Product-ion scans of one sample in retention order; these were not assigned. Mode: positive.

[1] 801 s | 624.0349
622.029=100%
540.006=14%
477.988=6%
558.014=5%
475.989=4%
455.984=3%
393.969=3%
624.034=3%
541.003=2%
413.975=2%

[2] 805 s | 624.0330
622.029=100%
540.006=12%
558.016=5%
477.987=5%
393.971=4%
413.973=3%
475.994=3%
624.031=3%
331.954=2%
455.986=2%

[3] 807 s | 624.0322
622.028=100%
540.006=14%
477.988=6%
558.015=5%
393.968=4%
475.994=3%
624.030=3%
331.954=3%
413.975=3%
289.942=2%
541.007=2%
455.986=2%
415.971=2%

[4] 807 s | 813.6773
184.073=100%
185.074=13%
665.654=7%
184.039=6%
627.533=5%
629.582=5%
235.906=5%
279.153=4%
658.945=4%
208.002=4%
125.095=4%
496.317=4%
243.927=4%
320.866=4%
335.846=3%
417.064=3%
418.256=3%
670.613=3%
735.481=3%
210.004=3%
376.823=3%
416.861=3%
507.226=3%
809.634=3%
502.352=3%
807.139=3%
139.108=3%
157.123=3%

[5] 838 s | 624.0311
622.029=100%
540.005=13%
477.988=7%
475.995=4%
558.013=4%
624.033=4%
455.988=3%
393.969=3%
541.010=2%
415.975=2%
331.952=2%

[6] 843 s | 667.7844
667.780=100%
642.522=12%
544.028=10%
362.869=10%
493.652=10%
322.798=9%
331.780=9%
452.758=9%
458.787=9%
555.376=9%
607.213=9%
335.044=9%
436.028=9%
549.034=9%
117.959=8%
646.427=8%
372.209=8%
513.660=8%
252.884=8%
132.985=7%
215.169=7%
260.930=7%
470.054=7%
550.317=7%
215.082=7%
284.813=7%
294.864=7%
333.828=7%

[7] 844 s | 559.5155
559.511=100%
269.862=8%
446.887=8%
286.817=7%
354.794=7%
268.970=7%
284.979=7%
318.937=7%
415.959=7%
382.778=7%
284.810=7%
352.803=7%
222.918=7%
243.937=7%
287.164=7%
290.858=6%
403.212=6%
284.848=6%
346.947=6%
242.843=6%
162.910=6%
510.966=6%
169.059=6%
129.986=6%
220.019=6%
326.952=6%
226.939=5%
333.098=5%

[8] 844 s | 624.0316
622.028=100%
540.006=13%
477.986=6%
475.994=4%
558.019=4%
455.987=3%
624.031=3%
393.970=2%
541.009=2%

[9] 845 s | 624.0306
622.029=100%
540.005=14%
477.990=6%
558.016=4%
624.033=4%
393.967=4%
455.985=4%
413.978=2%
475.994=2%
415.972=2%
457.982=2%

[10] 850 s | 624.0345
622.029=100%
540.004=13%
477.989=6%
475.994=4%
558.012=4%
624.034=4%
413.975=3%
393.969=3%
331.950=2%

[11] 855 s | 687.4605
687.464=100%
487.389=25%
216.922=22%
536.959=21%
184.887=20%
324.843=18%
496.349=18%
643.456=18%
226.945=17%
402.242=17%
483.092=17%
249.095=17%
280.006=17%
158.957=17%
597.723=16%
521.443=16%
453.843=15%
640.003=15%
412.759=15%
268.810=14%
489.980=14%
429.285=13%
242.934=13%
347.793=13%
348.881=13%
684.050=13%
559.751=13%
288.961=12%

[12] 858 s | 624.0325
622.029=100%
540.006=15%
477.988=6%
558.018=6%
393.972=3%
624.033=3%
455.986=3%
331.957=3%
541.008=2%

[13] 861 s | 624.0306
622.029=100%
540.005=12%
477.990=7%
558.015=5%
475.993=4%
624.027=3%
393.974=3%
415.973=3%
413.976=3%
541.007=2%
455.986=2%

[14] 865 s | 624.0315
622.028=100%
540.008=11%
477.987=6%
558.019=4%
393.971=4%
331.953=3%
475.997=3%
624.028=3%
455.987=3%

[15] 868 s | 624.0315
622.029=100%
540.007=12%
477.990=6%
624.033=4%
558.016=3%
393.969=3%
475.995=3%
541.007=3%
331.954=2%
455.990=2%
415.967=2%

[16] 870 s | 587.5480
587.546=100%
358.237=12%
392.893=12%
382.968=11%
216.932=11%
158.970=10%
262.944=10%
161.031=10%
440.169=10%
246.086=10%
325.816=10%
335.062=10%
226.965=9%
190.922=9%
236.950=9%
184.984=9%
284.815=9%
242.131=9%
299.892=9%
559.902=9%
355.012=8%
386.994=8%
231.017=8%
559.016=8%
213.009=8%
502.027=8%
585.563=8%
434.778=8%

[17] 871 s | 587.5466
587.548=100%
216.913=12%
558.013=12%
158.963=12%
226.952=11%
135.006=10%
575.173=9%
184.890=8%
539.956=8%
107.963=8%
286.844=7%
250.870=7%
404.748=7%
547.399=7%
120.963=7%
267.158=7%
207.030=6%
318.060=6%
354.802=6%
359.069=6%
570.244=6%
569.545=6%
149.991=6%
278.908=6%
586.045=6%
242.844=6%
184.981=6%
248.973=6%

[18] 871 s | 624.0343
622.028=100%
540.006=15%
477.988=7%
415.975=5%
393.971=5%
455.986=4%
351.961=3%
558.015=3%
413.975=3%
541.015=3%
475.990=3%
624.033=2%
289.944=2%
227.924=2%

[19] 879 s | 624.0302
622.029=100%
540.005=18%
477.988=7%
558.016=6%
393.970=5%
415.975=4%
455.983=4%
624.031=3%
475.999=3%
331.959=3%
413.972=3%
457.981=3%
541.014=3%
411.988=2%
290.929=2%
125.992=2%

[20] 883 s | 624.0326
622.029=100%
540.011=11%
477.989=7%
393.971=5%
624.032=5%
413.982=5%
558.020=5%
475.996=4%
415.968=4%
455.990=3%
541.013=3%
329.957=2%
331.954=2%

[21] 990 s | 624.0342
622.029=100%
540.006=12%
477.989=6%
558.015=4%
624.031=3%
475.993=3%
393.971=3%
541.005=2%
455.986=2%
415.972=2%
331.952=2%

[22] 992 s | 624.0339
622.030=100%
540.004=14%
477.990=6%
558.016=4%
455.984=3%
413.977=3%
624.031=3%
475.992=3%
393.969=3%
415.973=2%
541.011=2%

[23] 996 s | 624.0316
622.029=100%
540.005=14%
477.988=5%
558.017=4%
624.030=4%
475.993=3%
393.971=3%
413.975=3%
541.008=3%
415.970=2%
455.986=2%

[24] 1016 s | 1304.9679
701.960=100%
703.957=53%
702.968=36%
683.950=31%
713.945=16%
1304.978=16%
976.391=14%
681.974=13%
622.024=9%
711.960=9%
639.679=8%
794.174=8%
704.952=8%
807.330=8%
905.077=8%
172.858=8%
883.805=8%
1225.802=8%
1133.675=7%
1217.163=7%
706.666=7%
1037.490=7%
712.927=7%
252.018=7%
638.768=7%
705.970=7%
360.809=7%
144.019=7%

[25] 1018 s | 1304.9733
701.959=100%
683.944=31%
703.950=29%
622.036=28%
711.952=24%
713.954=20%
702.950=14%
684.971=12%
702.044=9%
685.967=9%
988.317=8%
681.948=7%
671.602=7%
246.873=7%
623.024=6%
747.685=6%
969.116=6%
704.957=6%
1002.406=6%
628.239=6%
684.188=6%
632.716=6%
786.738=6%
1030.566=6%
97.033=6%
497.971=5%
686.951=5%
712.940=5%

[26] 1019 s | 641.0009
602.031=100%
582.008=73%
573.879=62%
248.075=61%
524.081=57%
469.798=56%
622.023=56%
141.167=55%
434.018=55%
576.064=54%
376.347=52%
267.132=48%
508.876=48%
507.207=47%
522.952=47%
159.894=46%
423.350=46%
496.369=46%
532.401=46%
569.795=46%
383.805=45%
569.662=45%
336.677=44%
455.981=44%
509.127=44%
447.783=44%
433.255=43%
470.821=43%

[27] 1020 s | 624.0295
622.028=100%
540.003=12%
477.988=6%
558.014=5%
393.969=3%
475.992=3%
455.988=3%
624.031=2%
415.970=2%
331.954=2%

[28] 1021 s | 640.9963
602.023=100%
482.116=29%
515.225=28%
443.778=27%
330.961=25%
617.970=25%
522.419=24%
522.715=24%
466.771=22%
486.263=22%
432.870=22%
475.418=22%
519.984=22%
391.811=21%
442.781=21%
572.025=21%
433.819=20%
442.237=20%
533.177=20%
398.970=20%
291.853=20%
563.112=20%
443.359=19%
463.204=19%
481.273=19%
392.201=19%
421.150=19%
187.936=19%

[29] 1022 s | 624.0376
622.034=100%
540.010=11%
477.991=5%
558.020=4%
393.973=3%
475.996=3%
624.036=2%
455.990=2%

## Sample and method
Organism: Mus musculus
Acquired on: maXis
Preparation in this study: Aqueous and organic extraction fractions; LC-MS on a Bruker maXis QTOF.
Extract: aqueous
Data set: Mouse dataset
